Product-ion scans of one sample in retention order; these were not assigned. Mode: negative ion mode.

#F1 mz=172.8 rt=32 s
101.0 10
104.3 9
127.1 12
128.9 19
141.1 7
172.8 100

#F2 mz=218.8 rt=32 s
126.9 9
172.8 3
173.8 3
174.8 100

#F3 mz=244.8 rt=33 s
114.0 10
126.9 100
172.8 6
174.1 4

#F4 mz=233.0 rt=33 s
101.0 89
108.4 17
143.0 18
160.0 13
161.0 100
162.0 13
233.0 17

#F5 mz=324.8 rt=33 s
118.9 20
126.9 100
135.0 23
218.8 65
220.8 28

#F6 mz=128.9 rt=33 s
129.0 100

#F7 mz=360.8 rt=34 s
115.0 90
126.9 100
180.8 38
244.8 68
246.8 38

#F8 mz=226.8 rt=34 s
126.9 30
165.0 13
226.8 100

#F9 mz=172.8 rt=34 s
128.9 57
172.8 100

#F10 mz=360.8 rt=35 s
115.0 100
126.9 66
162.5 32
172.8 35
182.8 33
242.8 34
244.8 62
246.8 36

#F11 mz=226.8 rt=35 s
100.9 34
126.9 34
140.0 17
226.8 100

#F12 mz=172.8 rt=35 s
128.9 66
172.8 100

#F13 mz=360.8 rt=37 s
115.0 74
126.9 86
164.9 36
180.8 25
244.8 100

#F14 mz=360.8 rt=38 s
114.0 23
115.0 100
116.9 25
126.9 27
244.8 35

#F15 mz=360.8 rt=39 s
114.0 43
115.0 97
126.9 39
168.0 35
244.8 100
360.8 38

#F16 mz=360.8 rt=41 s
115.0 100
126.9 50
208.9 29
244.8 29
244.8 86
360.8 66

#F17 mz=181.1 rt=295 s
180.8 100

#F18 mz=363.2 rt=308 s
227.1 72
239.1 65
257.1 61
271.1 46
288.1 69
313.1 69
314.1 52
330.1 100
331.1 46
345.1 61

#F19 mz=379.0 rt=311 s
126.9 100
162.1 4
191.1 3
221.1 4

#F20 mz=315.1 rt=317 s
241.1 100

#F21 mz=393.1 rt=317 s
126.9 36
164.0 61
196.0 100
196.1 71
301.1 21
350.1 21

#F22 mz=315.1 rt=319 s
239.1 100

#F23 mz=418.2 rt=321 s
160.1 23
163.1 30
190.1 100
241.1 28
337.1 30
418.2 71

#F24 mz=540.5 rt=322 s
126.9 83
250.8 66
252.8 100
540.5 34

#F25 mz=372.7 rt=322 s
158.8 47
160.8 100
162.8 60

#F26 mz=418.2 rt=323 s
163.1 49
190.1 30
241.1 16
323.1 23
418.2 100

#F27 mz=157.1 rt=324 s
157.1 100

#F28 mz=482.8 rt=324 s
126.9 71
250.8 91
252.8 100
408.8 56
410.8 95
412.8 27

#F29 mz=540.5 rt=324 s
126.9 100
250.8 59
251.8 32
252.8 66
254.8 38
330.7 50

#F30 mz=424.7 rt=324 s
285.1 20
350.7 26
351.8 26
352.7 100
354.7 19
424.7 27

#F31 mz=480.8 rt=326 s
126.9 32
190.1 24
250.8 48
252.7 59
308.9 19
408.8 73
409.8 24
410.8 100
418.2 24
419.2 75

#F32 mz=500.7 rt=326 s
115.0 74
116.9 43
126.9 83
166.9 54
440.2 100

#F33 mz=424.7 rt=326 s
282.7 14
342.8 17
348.7 17
350.7 17
351.7 25
352.7 100
353.8 17
354.7 15
424.7 16
424.8 12

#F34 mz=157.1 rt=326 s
157.1 100

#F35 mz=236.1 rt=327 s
149.1 95
192.1 100

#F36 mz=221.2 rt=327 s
182.9 24
221.2 100

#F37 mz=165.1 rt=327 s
121.1 81
149.0 100

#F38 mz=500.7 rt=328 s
115.0 100
126.9 50
252.1 32
280.9 33
282.9 43
440.2 71

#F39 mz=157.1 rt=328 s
157.1 100

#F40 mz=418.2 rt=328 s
126.9 100
163.1 81
190.1 79
199.1 69
268.0 53
347.8 75
418.2 90

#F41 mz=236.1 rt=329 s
177.1 100

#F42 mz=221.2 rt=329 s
220.1 31
221.2 100

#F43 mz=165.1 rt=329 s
121.1 100
136.1 59
149.0 47

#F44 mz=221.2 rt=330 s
220.1 100
221.2 64

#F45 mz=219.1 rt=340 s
219.1 100

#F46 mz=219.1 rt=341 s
116.9 24
219.1 100

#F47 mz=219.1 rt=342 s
219.1 100

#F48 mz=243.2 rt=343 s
113.0 15
136.9 17
165.1 34
167.1 100

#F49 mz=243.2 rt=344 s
165.1 92
167.1 100

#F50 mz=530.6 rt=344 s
126.9 15
248.8 22
250.8 100
252.7 12
252.8 74
254.7 16
370.7 16

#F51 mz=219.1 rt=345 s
175.1 7
219.1 3
219.1 100

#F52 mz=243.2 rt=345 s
160.4 16
165.1 89
166.1 15
167.1 100
185.2 13
243.2 12

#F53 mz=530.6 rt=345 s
126.9 42
250.8 100
252.8 63
368.7 13
370.7 16

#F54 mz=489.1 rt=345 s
126.9 100
169.0 2

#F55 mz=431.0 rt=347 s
126.9 100

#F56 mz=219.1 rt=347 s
173.1 4
219.1 100

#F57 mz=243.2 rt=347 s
113.0 19
165.1 38
167.1 100
168.1 19
169.2 18

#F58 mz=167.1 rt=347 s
151.0 100

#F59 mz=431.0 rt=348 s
108.7 3
126.9 100
228.1 4
236.1 6

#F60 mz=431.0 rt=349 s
126.9 100
236.1 5
341.1 5

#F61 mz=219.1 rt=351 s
173.1 4
174.8 3
219.1 100

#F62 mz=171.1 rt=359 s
171.1 100

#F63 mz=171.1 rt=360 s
171.1 100

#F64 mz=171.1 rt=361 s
171.1 100

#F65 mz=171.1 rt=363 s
171.1 100

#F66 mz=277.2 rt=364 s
205.2 28
219.1 11
233.2 13
277.2 100

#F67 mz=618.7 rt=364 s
103.0 32
126.9 100
258.8 22
284.8 22
286.8 33

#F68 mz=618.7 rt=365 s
103.0 39
126.9 95
238.9 43
270.8 40
286.8 100
288.8 61
502.2 45

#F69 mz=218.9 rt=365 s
126.9 100
218.9 20
219.1 37

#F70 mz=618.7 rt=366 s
103.0 100
126.9 89
258.8 30
286.8 59

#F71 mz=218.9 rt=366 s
126.9 100
219.1 20

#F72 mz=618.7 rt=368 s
126.9 100
288.8 43
460.1 47
477.1 42

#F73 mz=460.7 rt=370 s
126.9 100

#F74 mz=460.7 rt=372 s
126.9 100

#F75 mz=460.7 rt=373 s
126.9 100

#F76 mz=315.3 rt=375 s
224.0 13
255.2 12
313.2 11
315.2 19
315.3 100

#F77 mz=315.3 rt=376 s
313.2 9
315.2 10
315.3 100

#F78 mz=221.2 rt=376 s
134.1 43
221.2 100

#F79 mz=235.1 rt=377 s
177.1 100
218.1 50
235.1 79

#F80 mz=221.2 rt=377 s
221.2 100

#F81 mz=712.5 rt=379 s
116.9 28
126.9 73
712.5 100

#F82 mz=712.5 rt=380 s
126.9 63
250.8 24
332.8 21
372.7 18
710.5 28
712.5 100

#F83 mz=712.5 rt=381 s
126.9 100
182.8 26
536.6 24
538.6 25
710.5 25
712.5 69

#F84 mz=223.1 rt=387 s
166.1 82
195.1 100
223.1 57

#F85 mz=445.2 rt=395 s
271.2 100

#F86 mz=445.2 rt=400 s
126.9 68
164.1 100

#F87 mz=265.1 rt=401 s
265.2 100

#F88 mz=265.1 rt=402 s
265.2 100

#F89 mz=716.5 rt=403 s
126.9 100
714.5 26
716.5 42

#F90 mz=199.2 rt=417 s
199.2 100

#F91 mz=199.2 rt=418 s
199.2 100

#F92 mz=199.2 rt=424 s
151.7 2
199.2 100

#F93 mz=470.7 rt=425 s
126.9 49
470.7 100

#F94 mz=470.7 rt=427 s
126.9 38
470.7 100

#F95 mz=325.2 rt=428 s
183.0 23
325.2 100

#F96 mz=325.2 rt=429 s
183.0 16
325.2 100

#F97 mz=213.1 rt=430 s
183.1 62
213.1 100

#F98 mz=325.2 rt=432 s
183.0 7
325.2 100

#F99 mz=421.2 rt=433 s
421.2 100

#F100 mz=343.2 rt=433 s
297.2 5
343.2 100

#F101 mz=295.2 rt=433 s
133.2 14
295.2 100

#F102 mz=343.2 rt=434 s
343.2 100

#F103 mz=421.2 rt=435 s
126.9 63
421.2 100

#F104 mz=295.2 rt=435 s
167.9 13
295.2 100

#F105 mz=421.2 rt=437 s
126.9 46
421.2 100

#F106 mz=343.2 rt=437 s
265.2 8
343.2 100

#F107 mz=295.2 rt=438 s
188.9 10
295.2 100

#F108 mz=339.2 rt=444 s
339.2 100

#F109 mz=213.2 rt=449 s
213.2 100

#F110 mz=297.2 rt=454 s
251.1 25
297.2 100

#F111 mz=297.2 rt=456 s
297.2 100

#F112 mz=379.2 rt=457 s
126.9 100

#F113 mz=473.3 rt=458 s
473.3 100
473.4 16

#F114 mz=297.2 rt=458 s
166.1 14
297.2 100

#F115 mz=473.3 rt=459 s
473.3 100

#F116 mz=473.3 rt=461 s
473.3 100

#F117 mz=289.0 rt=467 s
116.2 23
126.9 100
289.0 22

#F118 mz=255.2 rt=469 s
255.2 100

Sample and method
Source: Asparagopsis taxiformis
Mass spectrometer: Bruker timsTOF
Study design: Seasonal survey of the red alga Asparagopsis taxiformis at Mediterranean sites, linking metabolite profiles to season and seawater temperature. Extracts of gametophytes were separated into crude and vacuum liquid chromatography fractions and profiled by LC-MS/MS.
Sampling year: 2022
Material: gametophyte thalli
Time: Summer
Sample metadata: site: Shikmona; temp: 24
Study: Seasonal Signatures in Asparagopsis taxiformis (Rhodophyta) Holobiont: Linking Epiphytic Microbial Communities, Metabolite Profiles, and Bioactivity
